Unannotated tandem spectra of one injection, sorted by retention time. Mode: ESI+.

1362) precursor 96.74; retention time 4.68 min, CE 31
55.08;43 67.19;4 69.08;100 79.02;41

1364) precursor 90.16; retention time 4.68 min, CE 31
58.19;4 60.48;4 61.49;21 62.16;34 72.13;100 73.06;6 90.11;3

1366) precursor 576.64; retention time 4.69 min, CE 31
243.04;53 300.14;63 314.95;58 317.61;73 328.55;65 339.81;89 350.61;81 354.76;100 361.71;54 365.84;59 372.70;56 383.53;68 393.28;56 398.45;54 407.29;53 416.64;73 425.01;54 560.83;73

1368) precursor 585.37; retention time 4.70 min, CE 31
221.16;50 243.01;55 295.69;48 317.70;79 328.44;72 329.20;58 339.63;67 344.04;90 345.70;47 350.60;77 361.74;80 365.93;49 372.47;100 376.89;47 383.64;49 398.76;50 416.28;60 560.87;50

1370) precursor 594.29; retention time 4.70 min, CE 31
221.14;57 243.25;46 300.23;45 306.03;57 317.67;48 328.54;56 339.62;56 344.01;51 351.05;51 354.84;55 361.65;50 363.49;42 366.13;60 372.54;100 375.48;40 383.66;48 394.53;59 427.81;61

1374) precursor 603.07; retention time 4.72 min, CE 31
221.16;49 243.05;46 285.52;60 295.63;54 300.13;77 314.75;65 317.74;48 328.53;49 329.50;83 339.74;100 344.19;56 350.88;63 358.94;47 361.77;76 372.52;73 380.93;46 398.65;53 581.76;44

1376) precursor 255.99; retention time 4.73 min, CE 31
239.12;100

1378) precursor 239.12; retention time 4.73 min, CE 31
133.14;26 134.18;4 135.22;2 147.16;100 148.14;16 175.13;99 176.22;21 179.09;3 188.16;7 206.13;4 221.10;21 222.10;4

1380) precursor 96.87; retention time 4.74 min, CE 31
55.21;76 68.09;24 69.17;100 70.30;3 79.02;17 82.18;5

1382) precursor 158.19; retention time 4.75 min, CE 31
57.14;3 102.11;100 103.20;5 116.13;5 158.17;3

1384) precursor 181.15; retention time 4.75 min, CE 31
132.33;5 133.16;62 134.13;100 135.12;25 148.97;19 160.97;2 162.05;4 163.08;6

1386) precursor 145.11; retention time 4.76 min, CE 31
85.12;100 86.13;6 99.16;5 103.19;5 127.09;53

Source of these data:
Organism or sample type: Rattus norvegicus
Instrument: Thermo Q Exactive Orbitrap
Study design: Study of cerebral metabolite pools in rat brain after acute cocaine injection and after withdrawal following repeated cocaine, compared with controls.
Run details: material: brain tissue; method: positive mode, reversed phase C18-PFP; chromatography: Reversed phase; ACE Excel 2 C18-PFP (100 x 2.1mm, 2um)
Data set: Cocaine administration and withdrawal
